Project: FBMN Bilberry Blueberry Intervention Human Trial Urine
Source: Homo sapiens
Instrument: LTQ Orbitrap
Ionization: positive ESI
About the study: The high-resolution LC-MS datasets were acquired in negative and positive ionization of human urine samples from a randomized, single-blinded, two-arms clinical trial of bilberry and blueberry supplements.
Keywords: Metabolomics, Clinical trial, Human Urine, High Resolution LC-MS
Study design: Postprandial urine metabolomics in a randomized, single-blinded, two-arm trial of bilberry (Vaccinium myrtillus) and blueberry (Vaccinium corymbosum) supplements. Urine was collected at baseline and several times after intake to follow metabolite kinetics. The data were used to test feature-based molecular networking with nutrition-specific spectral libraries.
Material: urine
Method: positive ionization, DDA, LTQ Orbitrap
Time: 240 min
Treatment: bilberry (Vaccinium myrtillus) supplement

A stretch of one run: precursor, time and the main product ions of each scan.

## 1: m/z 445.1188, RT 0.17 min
429.087 ... 100%
341.195 ... 51%
343.070 ... 18%
130.167 ... 17%
341.016 ... 14%
341.154 ... 12%
348.915 ... 11%
130.147 ... 9%
353.122 ... 8%
341.298 ... 8%
168.106 ... 8%
130.141 ... 8%
130.133 ... 8%
390.920 ... 7%
237.987 ... 7%
250.189 ... 7%
193.213 ... 7%
353.213 ... 7%
211.073 ... 7%
281.190 ... 7%
156.971 ... 6%
143.024 ... 6%
233.046 ... 6%
142.843 ... 5%

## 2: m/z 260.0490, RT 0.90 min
124.922 ... 100%
192.910 ... 58%
69.994 ... 13%
70.015 ... 11%
70.042 ... 10%
70.012 ... 10%
70.078 ... 9%
69.989 ... 9%
69.975 ... 8%
70.008 ... 7%
70.073 ... 7%
70.020 ... 7%
70.048 ... 7%
70.061 ... 7%
70.031 ... 7%
130.139 ... 7%
70.065 ... 6%
69.999 ... 6%
70.025 ... 5%
242.861 ... 5%
70.055 ... 5%
70.004 ... 5%
70.095 ... 5%
122.925 ... 5%
70.921 ... 5%
69.969 ... 5%
70.003 ... 5%
130.169 ... 5%

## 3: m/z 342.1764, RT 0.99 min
229.118 ... 100%
190.994 ... 32%
211.144 ... 17%
227.065 ... 10%
191.064 ... 6%
190.930 ... 6%
270.244 ... 6%
130.134 ... 6%
130.143 ... 5%
190.868 ... 5%
191.087 ... 4%
172.958 ... 4%

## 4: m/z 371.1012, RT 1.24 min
355.069 ... 100%
341.194 ... 54%
343.047 ... 18%
143.025 ... 17%
130.151 ... 13%
130.117 ... 12%
130.129 ... 11%
94.957 ... 9%
130.162 ... 9%
130.140 ... 9%
130.087 ... 9%
341.307 ... 8%
283.297 ... 8%
348.936 ... 8%
341.080 ... 8%
340.867 ... 7%
353.170 ... 7%
343.145 ... 7%
341.116 ... 7%

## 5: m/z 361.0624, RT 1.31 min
169.035 ... 100%
341.180 ... 19%
343.199 ... 8%
344.096 ... 8%
343.063 ... 7%
315.133 ... 6%
271.114 ... 6%
130.158 ... 4%
270.106 ... 4%
130.131 ... 4%
130.175 ... 4%
244.130 ... 4%
341.071 ... 4%
353.028 ... 4%
168.099 ... 4%
143.023 ... 3%
194.796 ... 3%

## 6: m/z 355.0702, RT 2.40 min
285.009 ... 100%
341.144 ... 53%
266.999 ... 41%
343.060 ... 19%
130.081 ... 17%
268.976 ... 15%
348.899 ... 12%
321.318 ... 12%
143.018 ... 11%
130.169 ... 11%
130.148 ... 10%
130.141 ... 9%
120.097 ... 9%
130.105 ... 9%
93.118 ... 8%
270.197 ... 8%
341.038 ... 8%
93.121 ... 8%

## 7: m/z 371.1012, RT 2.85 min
355.069 ... 100%
341.146 ... 44%
93.123 ... 16%
143.030 ... 16%
343.061 ... 14%
130.094 ... 13%
130.134 ... 13%
93.132 ... 12%
130.075 ... 11%
93.116 ... 10%
130.160 ... 10%
341.255 ... 10%
321.313 ... 10%
130.068 ... 9%
130.146 ... 8%
341.041 ... 7%
168.099 ... 7%
130.050 ... 7%
93.106 ... 7%
200.199 ... 6%
130.022 ... 6%
314.698 ... 6%
93.090 ... 6%
173.067 ... 6%
353.201 ... 5%

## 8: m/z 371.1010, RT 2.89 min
355.069 ... 100%
341.124 ... 43%
93.109 ... 17%
93.130 ... 15%
93.118 ... 14%
130.073 ... 13%
130.115 ... 12%
343.056 ... 12%
130.031 ... 11%
93.102 ... 10%
130.045 ... 10%
130.054 ... 9%
130.171 ... 9%
341.183 ... 9%
93.086 ... 8%
130.161 ... 8%
168.098 ... 8%
130.138 ... 7%
353.200 ... 7%
321.239 ... 7%
341.024 ... 7%
321.273 ... 6%
109.148 ... 6%
93.092 ... 6%
270.253 ... 6%
335.673 ... 6%
173.197 ... 6%
191.778 ... 6%

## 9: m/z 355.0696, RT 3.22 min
285.010 ... 100%
341.158 ... 46%
266.999 ... 40%
343.061 ... 13%
270.215 ... 12%
93.120 ... 11%
130.087 ... 10%
120.099 ... 10%
168.101 ... 9%
130.133 ... 9%
130.154 ... 9%
130.099 ... 9%
93.130 ... 8%
130.141 ... 8%
348.913 ... 8%
268.977 ... 8%
339.041 ... 8%
270.255 ... 7%
130.175 ... 7%
172.945 ... 7%
130.071 ... 7%
321.337 ... 7%

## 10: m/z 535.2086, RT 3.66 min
210.128 ... 100%
192.095 ... 26%
193.102 ... 11%
191.089 ... 6%
341.172 ... 5%
341.136 ... 4%
466.961 ... 4%
343.072 ... 3%
352.998 ... 2%
341.033 ... 2%
209.123 ... 2%
270.255 ... 2%
409.401 ... 2%
341.227 ... 1%
168.107 ... 1%
142.948 ... 1%
348.896 ... 1%
321.398 ... 1%
528.670 ... 1%
341.073 ... 1%
464.936 ... 1%

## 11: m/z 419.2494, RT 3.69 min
210.128 ... 100%
192.095 ... 24%
341.136 ... 13%
193.101 ... 12%
191.089 ... 7%
343.062 ... 4%
130.127 ... 4%
321.274 ... 3%
130.084 ... 3%
341.026 ... 3%
143.032 ... 3%
341.081 ... 3%
191.769 ... 3%
130.064 ... 3%
348.899 ... 3%
341.245 ... 3%
353.210 ... 2%
130.108 ... 2%
150.087 ... 2%
168.100 ... 2%
341.188 ... 2%
130.053 ... 2%
149.075 ... 2%
241.874 ... 2%
331.937 ... 2%
333.335 ... 2%
342.160 ... 2%
182.139 ... 1%

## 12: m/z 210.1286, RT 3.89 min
192.095 ... 100%
193.102 ... 36%
191.089 ... 24%
69.957 ... 19%
69.990 ... 17%
69.972 ... 16%
190.993 ... 16%
69.940 ... 15%
143.022 ... 15%
70.007 ... 15%
69.951 ... 15%
190.970 ... 14%
69.979 ... 14%
70.020 ... 13%
191.013 ... 13%
69.969 ... 12%
70.038 ... 11%
70.029 ... 11%
70.002 ... 10%
69.935 ... 10%
130.147 ... 10%
192.073 ... 10%

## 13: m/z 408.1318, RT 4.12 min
373.094 ... 100%
341.151 ... 56%
343.074 ... 19%
130.090 ... 17%
130.132 ... 15%
130.068 ... 12%
143.020 ... 10%
130.117 ... 9%
348.901 ... 9%
130.058 ... 9%
170.962 ... 8%
168.105 ... 8%
152.933 ... 8%
103.892 ... 7%
120.891 ... 7%
147.000 ... 6%
134.940 ... 6%
194.815 ... 6%
321.388 ... 6%
321.292 ... 6%
257.140 ... 5%

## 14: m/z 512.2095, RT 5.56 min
279.137 ... 100%
341.151 ... 43%
466.965 ... 20%
194.213 ... 14%
343.079 ... 14%
194.245 ... 14%
341.201 ... 12%
194.159 ... 11%
130.018 ... 11%
130.074 ... 11%
130.030 ... 11%
194.176 ... 11%
270.197 ... 10%
130.062 ... 10%
352.957 ... 10%
270.235 ... 9%
130.142 ... 9%
341.116 ... 9%
474.907 ... 9%
130.011 ... 9%
321.259 ... 8%
194.196 ... 7%
172.933 ... 7%
409.345 ... 7%
321.142 ... 7%
234.078 ... 7%
158.830 ... 6%
168.125 ... 6%

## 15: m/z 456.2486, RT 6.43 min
331.165 ... 100%
341.199 ... 28%
194.242 ... 11%
130.037 ... 10%
352.943 ... 10%
270.220 ... 9%
120.099 ... 9%
343.084 ... 8%
130.090 ... 8%
341.155 ... 8%
156.864 ... 7%
194.211 ... 7%
409.330 ... 7%
130.080 ... 6%
130.069 ... 6%
172.942 ... 6%
130.010 ... 6%
341.309 ... 6%
348.922 ... 5%
168.110 ... 5%
130.104 ... 5%
194.184 ... 5%
194.161 ... 5%
321.175 ... 5%
130.159 ... 4%
125.827 ... 4%
320.997 ... 3%
320.978 ... 3%

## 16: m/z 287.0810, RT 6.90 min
177.067 ... 100%
69.928 ... 15%
69.938 ... 14%
69.945 ... 11%
269.189 ... 11%
93.096 ... 11%
69.967 ... 10%
69.971 ... 10%
69.910 ... 9%
69.964 ... 9%
93.112 ... 9%
69.949 ... 9%
69.913 ... 9%
69.989 ... 8%
143.027 ... 8%
194.224 ... 8%
70.002 ... 8%
70.019 ... 7%
130.083 ... 7%
191.103 ... 7%
69.976 ... 7%
70.006 ... 7%
130.022 ... 7%
93.129 ... 6%
194.210 ... 6%
70.921 ... 6%
130.042 ... 6%
69.957 ... 6%

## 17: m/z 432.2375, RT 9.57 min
387.179 ... 100%
341.242 ... 15%
341.280 ... 14%
353.156 ... 12%
341.315 ... 10%
173.047 ... 9%
194.125 ... 8%
194.179 ... 8%
281.102 ... 7%
343.066 ... 7%
194.078 ... 7%
267.123 ... 6%
130.012 ... 6%
194.238 ... 6%
194.199 ... 6%
129.958 ... 6%
143.013 ... 6%
194.056 ... 6%
129.924 ... 5%
129.935 ... 5%
320.986 ... 5%
129.972 ... 5%
194.151 ... 5%
130.000 ... 5%
369.168 ... 4%
341.141 ... 4%
130.070 ... 4%
194.100 ... 3%

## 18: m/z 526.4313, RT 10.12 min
509.403 ... 100%
341.247 ... 40%
190.993 ... 25%
466.970 ... 23%
190.973 ... 19%
270.224 ... 17%
191.016 ... 16%
343.080 ... 15%
194.245 ... 14%
194.190 ... 14%
474.848 ... 13%
352.942 ... 13%
194.132 ... 12%
130.007 ... 10%
348.867 ... 10%
409.326 ... 10%
480.389 ... 10%
194.207 ... 10%
341.348 ... 10%
194.086 ... 9%
194.167 ... 9%
172.942 ... 9%
321.122 ... 9%
327.200 ... 8%
168.109 ... 8%
320.994 ... 8%
130.028 ... 8%
130.085 ... 7%

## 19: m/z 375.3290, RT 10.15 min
313.237 ... 100%
211.205 ... 25%
341.223 ... 15%
93.049 ... 8%
93.022 ... 8%
194.102 ... 6%
93.079 ... 6%
194.227 ... 5%
194.182 ... 5%
343.088 ... 5%
93.016 ... 5%
129.957 ... 5%
93.012 ... 5%
93.069 ... 5%
93.106 ... 5%
93.054 ... 4%
93.038 ... 4%
129.923 ... 4%
129.914 ... 4%
194.135 ... 4%
194.044 ... 4%
168.112 ... 4%
94.898 ... 4%
352.958 ... 4%
123.117 ... 4%
320.898 ... 3%
194.064 ... 3%
93.096 ... 3%

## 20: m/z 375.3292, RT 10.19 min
313.237 ... 100%
211.205 ... 24%
341.236 ... 21%
353.156 ... 11%
93.043 ... 8%
173.046 ... 8%
93.018 ... 8%
93.010 ... 7%
143.014 ... 6%
129.949 ... 6%
194.091 ... 6%
93.062 ... 6%
343.078 ... 6%
194.172 ... 6%
93.120 ... 5%
93.004 ... 5%
194.215 ... 5%
93.038 ... 5%
129.905 ... 5%
194.125 ... 5%
93.110 ... 5%
129.915 ... 5%
194.049 ... 4%
129.982 ... 4%
320.885 ... 4%
93.030 ... 4%
93.082 ... 4%
129.939 ... 4%

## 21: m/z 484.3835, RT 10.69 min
467.357 ... 100%
341.294 ... 47%
466.965 ... 23%
194.119 ... 16%
343.075 ... 15%
129.956 ... 15%
194.165 ... 13%
194.082 ... 13%
143.024 ... 11%
348.890 ... 10%
194.195 ... 10%
130.055 ... 10%
129.939 ... 10%
194.229 ... 10%
129.998 ... 9%
321.156 ... 9%
129.915 ... 8%
129.926 ... 8%
130.098 ... 8%
279.255 ... 7%
130.043 ... 7%
194.062 ... 7%
320.896 ... 7%
348.844 ... 7%
129.982 ... 7%
320.951 ... 7%
327.203 ... 6%
206.205 ... 6%

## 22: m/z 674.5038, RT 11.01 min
657.478 ... 100%
341.318 ... 22%
672.420 ... 16%
572.063 ... 11%
466.959 ... 10%
503.304 ... 9%
341.352 ... 7%
194.070 ... 7%
474.910 ... 7%
193.986 ... 7%
194.137 ... 6%
571.752 ... 6%
194.182 ... 6%
341.272 ... 6%
194.024 ... 6%
343.070 ... 5%
194.165 ... 5%
193.969 ... 5%
194.216 ... 5%
287.259 ... 5%
320.796 ... 5%
341.422 ... 4%
194.101 ... 4%
569.437 ... 4%
307.664 ... 4%
270.249 ... 4%
321.357 ... 4%
628.813 ... 4%

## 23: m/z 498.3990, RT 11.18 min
481.373 ... 100%
341.296 ... 33%
466.955 ... 16%
343.073 ... 11%
143.022 ... 11%
194.031 ... 10%
194.115 ... 10%
129.894 ... 9%
194.228 ... 9%
130.019 ... 8%
129.965 ... 8%
474.926 ... 7%
194.069 ... 7%
341.189 ... 7%
194.012 ... 7%
168.106 ... 7%
129.919 ... 7%
194.183 ... 6%
320.862 ... 6%
194.145 ... 6%
327.204 ... 6%
129.984 ... 6%
194.211 ... 6%
353.174 ... 6%
437.420 ... 5%
129.908 ... 5%
129.951 ... 5%
320.690 ... 5%

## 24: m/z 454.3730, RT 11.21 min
437.347 ... 100%
341.285 ... 47%
363.790 ... 21%
343.074 ... 17%
194.147 ... 17%
129.971 ... 14%
129.956 ... 14%
194.118 ... 13%
143.012 ... 12%
129.931 ... 12%
194.074 ... 12%
130.054 ... 12%
194.219 ... 11%
194.103 ... 11%
194.200 ... 11%
194.229 ... 10%
130.013 ... 10%
194.180 ... 8%
341.242 ... 8%
341.391 ... 8%
168.108 ... 8%
129.982 ... 7%
341.179 ... 7%
129.947 ... 7%
321.011 ... 7%
320.917 ... 7%
384.277 ... 6%
155.938 ... 6%

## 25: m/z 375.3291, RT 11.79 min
313.237 ... 100%
341.336 ... 52%
92.994 ... 23%
194.200 ... 19%
194.080 ... 18%
211.205 ... 17%
93.048 ... 16%
129.991 ... 16%
93.092 ... 16%
194.003 ... 16%
92.990 ... 15%
93.010 ... 14%
129.874 ... 14%
93.118 ... 12%
343.077 ... 12%
93.097 ... 11%
194.134 ... 11%
194.180 ... 11%
193.985 ... 11%
129.838 ... 11%
129.907 ... 10%
129.941 ... 10%
341.227 ... 10%
93.032 ... 10%
142.997 ... 9%
93.020 ... 9%
92.969 ... 9%
321.005 ... 9%

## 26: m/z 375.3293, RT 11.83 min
313.237 ... 100%
341.334 ... 44%
211.205 ... 24%
194.005 ... 18%
194.086 ... 17%
92.995 ... 16%
194.151 ... 15%
93.049 ... 15%
93.008 ... 14%
343.076 ... 14%
93.040 ... 12%
129.885 ... 12%
93.099 ... 11%
194.226 ... 11%
93.122 ... 11%
129.929 ... 11%
129.878 ... 10%
92.982 ... 9%
194.113 ... 9%
194.043 ... 9%
143.024 ... 9%
194.200 ... 9%
129.943 ... 9%
129.904 ... 9%
93.073 ... 9%
348.917 ... 9%
129.963 ... 9%
93.001 ... 8%
